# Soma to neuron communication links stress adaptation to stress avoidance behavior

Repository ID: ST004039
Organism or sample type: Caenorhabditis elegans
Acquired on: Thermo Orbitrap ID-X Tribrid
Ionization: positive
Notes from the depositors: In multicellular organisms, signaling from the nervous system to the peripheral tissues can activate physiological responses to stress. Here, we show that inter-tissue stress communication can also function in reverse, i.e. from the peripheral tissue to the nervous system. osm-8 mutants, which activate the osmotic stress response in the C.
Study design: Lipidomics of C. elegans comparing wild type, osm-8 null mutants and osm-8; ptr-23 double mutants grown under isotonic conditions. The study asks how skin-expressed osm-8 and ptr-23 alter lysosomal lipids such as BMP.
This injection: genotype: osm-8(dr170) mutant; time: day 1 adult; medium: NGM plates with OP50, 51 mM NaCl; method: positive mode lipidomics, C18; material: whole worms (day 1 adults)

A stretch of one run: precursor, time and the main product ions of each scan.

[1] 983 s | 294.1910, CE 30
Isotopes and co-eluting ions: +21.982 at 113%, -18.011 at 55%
95.0850:100 52.6454:93 159.2212:88 75.7938:84

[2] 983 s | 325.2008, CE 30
151.7770:100 166.6968:96 176.3694:94 53.0391:87 195.7166:87

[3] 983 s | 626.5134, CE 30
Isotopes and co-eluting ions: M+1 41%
282.4994:100 582.6892:94 77.6937:84 153.7492:75 97.0908:73

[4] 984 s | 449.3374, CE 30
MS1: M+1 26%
59.0603:100 88.1119:33 215.0022:12 111.9843:12

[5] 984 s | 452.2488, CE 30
133.0859:100 239.1482:83 99.0441:82 88.1117:69 59.0605:51 149.8703:51

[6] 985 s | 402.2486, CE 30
88.1120:100 102.1274:45 295.0578:37 156.6961:35 82.4384:29 137.6083:28

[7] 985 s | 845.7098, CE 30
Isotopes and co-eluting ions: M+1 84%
102.1276:100 339.2878:58 603.5780:53 123.1173:32

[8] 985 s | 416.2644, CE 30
88.1121:100 119.0854:34 120.0893:28 58.6721:24 215.4226:23 157.3468:22 78.4500:22

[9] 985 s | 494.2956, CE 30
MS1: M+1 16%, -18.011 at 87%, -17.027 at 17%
59.0603:100 74.0963:80 370.6850:71 82.0198:65

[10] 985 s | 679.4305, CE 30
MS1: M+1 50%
511.2425:100 455.1799:26 512.2501:10 399.1174:6 567.3072:5 212.8801:2 630.0853:2 216.1423:2

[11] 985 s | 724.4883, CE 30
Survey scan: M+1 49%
511.2427:100 567.3066:16 129.9682:11 398.0273:10 548.0770:9

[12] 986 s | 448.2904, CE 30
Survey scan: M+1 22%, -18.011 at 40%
88.1120:100 59.0602:17 99.0436:16 81.4145:11 69.8121:10 56.1824:10

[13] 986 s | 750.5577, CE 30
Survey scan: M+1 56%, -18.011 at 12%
88.1120:100 108.5078:3 173.7670:3 94.2237:3 190.4703:3 241.2045:3

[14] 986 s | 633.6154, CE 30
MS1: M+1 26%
533.3770:100 626.2368:95 98.4191:88

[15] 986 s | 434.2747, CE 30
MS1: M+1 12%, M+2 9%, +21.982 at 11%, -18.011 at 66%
88.1119:100 74.0962:42 204.8234:26 147.9184:24

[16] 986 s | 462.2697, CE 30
88.1122:100 102.1276:90 97.0647:62 95.8671:53 180.9270:53 109.0649:51 99.0445:48

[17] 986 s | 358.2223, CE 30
88.1120:100 264.5464:25 73.0558:24

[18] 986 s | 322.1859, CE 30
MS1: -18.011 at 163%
154.1607:100 90.0412:94 113.0959:89 124.9099:89 154.1441:79

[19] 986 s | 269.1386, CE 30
206.0101:100 208.1779:98 230.0244:98 109.0259:84

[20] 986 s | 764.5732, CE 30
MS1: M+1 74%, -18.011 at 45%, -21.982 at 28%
102.1275:100 184.0730:7 117.0951:5

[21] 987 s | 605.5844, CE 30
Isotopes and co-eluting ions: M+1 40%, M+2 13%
570.5505:100 346.3309:69 299.2582:69 88.1123:35 158.9087:33 165.7974:30 316.2313:29 410.1646:27

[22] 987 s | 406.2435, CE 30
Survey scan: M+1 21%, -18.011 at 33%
88.1120:100 61.3869:42 169.0876:41 76.1011:37 245.6908:37 57.4042:37

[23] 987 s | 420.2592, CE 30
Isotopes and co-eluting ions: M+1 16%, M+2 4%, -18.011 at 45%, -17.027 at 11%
88.1119:100 59.0601:94 106.8912:63 74.9166:56

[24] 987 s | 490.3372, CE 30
88.1120:100 59.0604:40 106.3908:18 237.5716:17 136.2322:17 176.2912:16

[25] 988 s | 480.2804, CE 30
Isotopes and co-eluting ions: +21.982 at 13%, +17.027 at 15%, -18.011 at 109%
88.1122:100 89.1154:33 59.0605:32 407.9505:31 470.8191:31 441.1331:29 60.8894:26

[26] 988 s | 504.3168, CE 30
88.1120:100 59.0602:30 102.1276:23 336.1158:19

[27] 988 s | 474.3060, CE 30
88.1120:100 59.0604:46 258.6937:28 228.6685:27 62.6342:23 179.0676:22 75.8198:21

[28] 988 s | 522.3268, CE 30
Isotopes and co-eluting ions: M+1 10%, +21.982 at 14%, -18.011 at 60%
88.1122:100 59.0605:59 97.0649:49 148.1624:45 164.0479:42

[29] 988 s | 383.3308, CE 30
383.3310:100 88.1118:22 75.5935:17 227.5050:17 102.2638:16

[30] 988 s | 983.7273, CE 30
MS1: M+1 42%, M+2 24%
666.6339:100 300.0840:45 282.0729:37 268.2648:31 156.0421:24 684.6545:24 908.6621:22 297.9031:21

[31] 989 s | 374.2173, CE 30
88.1121:100 55.4123:30 59.0601:28 72.6782:27 133.8743:25 60.5463:25 70.5775:25

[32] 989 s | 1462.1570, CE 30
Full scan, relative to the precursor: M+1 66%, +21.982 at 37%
603.5664:100 1001.0797:45 546.0181:41 231.5612:41

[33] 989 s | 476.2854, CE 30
88.1119:100 102.1281:55 59.0604:53 467.2743:48

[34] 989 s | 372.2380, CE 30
88.1119:100 97.1816:18 224.5001:16 194.7793:16 89.6676:15 229.5607:15 101.4283:14 105.9232:14 97.5612:14

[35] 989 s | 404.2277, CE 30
88.1117:100 102.1281:28 223.9949:23 109.0654:23 116.0633:22 191.2096:20

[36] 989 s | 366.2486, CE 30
86.9024:100 214.0025:70 278.9195:69

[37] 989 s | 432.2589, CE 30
88.1118:100 74.0965:18 111.2694:15 188.7363:15 271.4695:14 314.9889:14 293.5861:12 51.0931:12

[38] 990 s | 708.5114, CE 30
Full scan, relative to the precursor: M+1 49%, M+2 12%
551.3284:100 495.2665:94 607.3931:67 663.4516:36 439.2058:10 552.3350:9 496.2717:9 451.8910:7 215.0968:7 245.0454:6 274.1325:6

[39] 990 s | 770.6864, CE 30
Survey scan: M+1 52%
88.1119:100 250.2524:31 590.5863:4 238.2529:4 710.5323:3

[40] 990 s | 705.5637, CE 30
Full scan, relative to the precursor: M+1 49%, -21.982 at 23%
705.5639:100 645.5421:13 313.2729:1 585.5209:1 565.5515:1 94.0408:1 85.1003:1 206.0369:1

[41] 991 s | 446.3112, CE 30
88.1118:100 102.1274:29 59.0604:23 60.0704:19

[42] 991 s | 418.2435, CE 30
88.1121:100 102.1274:41 123.0811:28 343.6843:26

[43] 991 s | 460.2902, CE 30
159.0652:100 119.0856:85 88.1120:71 383.3158:52 135.0807:44 258.8312:26 102.1273:26

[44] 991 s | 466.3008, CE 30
88.1117:100 242.7344:77 172.0596:72 389.7808:69 284.8660:61 68.8956:60 94.9141:58

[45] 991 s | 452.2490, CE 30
89.0601:100 239.1503:86 133.0854:69 88.1120:68 71.0090:63 174.9885:57 233.7803:56 156.0893:55

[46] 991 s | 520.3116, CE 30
88.1120:100 59.0604:48 97.0643:47 61.5428:46 99.4425:46 148.7810:45

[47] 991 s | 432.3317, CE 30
88.1117:100 59.0604:31 159.0659:22 228.6772:19 59.7556:17

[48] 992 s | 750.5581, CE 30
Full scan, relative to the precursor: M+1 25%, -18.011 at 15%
88.1119:100 738.9365:3 128.0023:3

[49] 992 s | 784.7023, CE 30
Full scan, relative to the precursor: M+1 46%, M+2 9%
102.1277:100 251.2565:18 250.2524:11 200.9462:10 321.6651:10

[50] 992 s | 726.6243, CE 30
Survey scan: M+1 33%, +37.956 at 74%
147.3765:100 87.6087:93 305.7561:88

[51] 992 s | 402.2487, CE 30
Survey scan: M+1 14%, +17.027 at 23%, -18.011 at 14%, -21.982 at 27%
88.1119:100 102.1274:63 52.0348:42 335.6943:37 67.8806:35 184.8869:35 312.1652:34

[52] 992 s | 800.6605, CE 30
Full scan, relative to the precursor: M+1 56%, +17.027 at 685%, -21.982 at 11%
184.0729:100 250.2523:83 238.2529:17 602.5911:16 86.0963:12 659.5910:11 229.8113:7

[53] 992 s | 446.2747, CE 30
88.1122:100 102.1280:39 99.0449:32 56.5952:30 349.5006:29 279.5674:29 312.5668:28 112.2924:26

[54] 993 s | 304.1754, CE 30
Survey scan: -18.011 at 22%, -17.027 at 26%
110.1253:100 150.9615:87 262.5225:87 59.0162:84 103.4495:82

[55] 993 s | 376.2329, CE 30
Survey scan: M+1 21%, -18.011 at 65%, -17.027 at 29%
88.1123:100 59.0608:75 99.0435:75 91.0440:64 336.7801:63 139.1110:62

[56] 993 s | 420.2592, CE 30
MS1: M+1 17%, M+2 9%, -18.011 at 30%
140.3471:100 223.2485:84

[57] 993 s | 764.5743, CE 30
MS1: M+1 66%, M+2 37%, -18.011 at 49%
102.1275:100 203.1595:6 322.1352:6 171.2558:6 141.6824:6

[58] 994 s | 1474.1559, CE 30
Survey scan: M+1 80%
603.5786:100 339.2897:55 307.3004:18 589.5653:18 567.2776:16 197.9697:16 1225.4330:15

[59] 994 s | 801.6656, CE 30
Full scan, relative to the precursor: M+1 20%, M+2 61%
184.0731:100 250.2523:19 185.0763:7 251.2560:6 603.5848:6 172.1912:4 268.2096:3

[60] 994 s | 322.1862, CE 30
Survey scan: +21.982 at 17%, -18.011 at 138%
50.2486:100 121.5022:85 68.2533:82 52.2165:69
